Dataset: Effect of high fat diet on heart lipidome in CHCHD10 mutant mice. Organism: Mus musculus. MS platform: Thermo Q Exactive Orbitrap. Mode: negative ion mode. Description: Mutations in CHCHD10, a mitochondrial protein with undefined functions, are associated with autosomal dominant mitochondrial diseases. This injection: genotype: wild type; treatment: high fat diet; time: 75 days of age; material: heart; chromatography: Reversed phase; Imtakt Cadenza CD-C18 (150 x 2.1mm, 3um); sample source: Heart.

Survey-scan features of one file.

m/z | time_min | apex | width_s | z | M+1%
598.275 | 7.09 | 4.9e4 | 9 | 1 | 26
634.357 | 7.09 | 3.6e4 | 9 | 1 | 41
271.228 | 7.17 | 1.8e5 | 10 | 1 | 17
636.351 | 7.19 | 1.3e5 | 10 | 1 | 34
585.353 | 7.19 | 8.2e4 | 7 | 1 | 26
636.390 | 7.19 | 5.2e4 | 9 | 1 | 45
704.339 | 7.19 | 4.3e4 | 10 | 1 | 41
550.318 | 7.23 | 1.8e5 | 9 | 1 | 32
523.299 | 7.23 | 6.1e4 | 9 | - | -
594.379 | 7.27 | 4.0e4 | 9 | 1 | 35
437.268 | 7.29 | 5.8e4 | 13 | 1 | 30
335.296 | 7.31 | 5.4e4 | 10 | 1 | 28
524.397 | 7.31 | 5.2e4 | 10 | 1 | 34
626.349 | 7.33 | 6.0e4 | 9 | 1 | 36
576.333 | 7.43 | 3.4e5 | 8 | 1 | 37
594.342 | 7.43 | 6.8e4 | 9 | 1 | 23
857.300 | 7.43 | 5.6e4 | 14 | - | -
549.314 | 7.45 | 1.6e5 | 7 | - | -
834.295 | 7.45 | 9.4e4 | 12 | 1 | 45
513.337 | 7.45 | 7.6e4 | 7 | 1 | 26
670.331 | 7.45 | 6.9e4 | 12 | - | -
382.221 | 7.45 | 6.5e4 | 8 | - | -
711.299 | 7.45 | 6.2e4 | 13 | 1 | 17
715.312 | 7.45 | 6.1e4 | 6 | - | -
750.329 | 7.45 | 5.4e4 | 11 | - | -
551.310 | 7.45 | 4.6e4 | 6 | - | -
779.286 | 7.45 | 4.4e4 | 12 | - | -
762.296 | 7.45 | 4.3e4 | 13 | - | -
849.261 | 7.45 | 3.9e4 | 13 | - | -
902.282 | 7.45 | 3.9e4 | 13 | - | -
1166.992 | 7.45 | 3.8e4 | 5 | - | -
805.290 | 7.45 | 3.6e4 | 13 | - | -
720.311 | 7.47 | 1.9e5 | 12 | - | -
231.932 | 7.47 | 1.6e5 | 15 | - | -
1176.701 | 7.47 | 1.3e5 | 8 | 1 | 50
365.231 | 7.47 | 5.9e4 | 8 | - | -
738.275 | 7.47 | 5.4e4 | 11 | - | -
755.297 | 7.47 | 5.1e4 | 12 | - | -
737.302 | 7.47 | 4.6e4 | 11 | - | -
918.255 | 7.47 | 4.5e4 | 8 | - | -
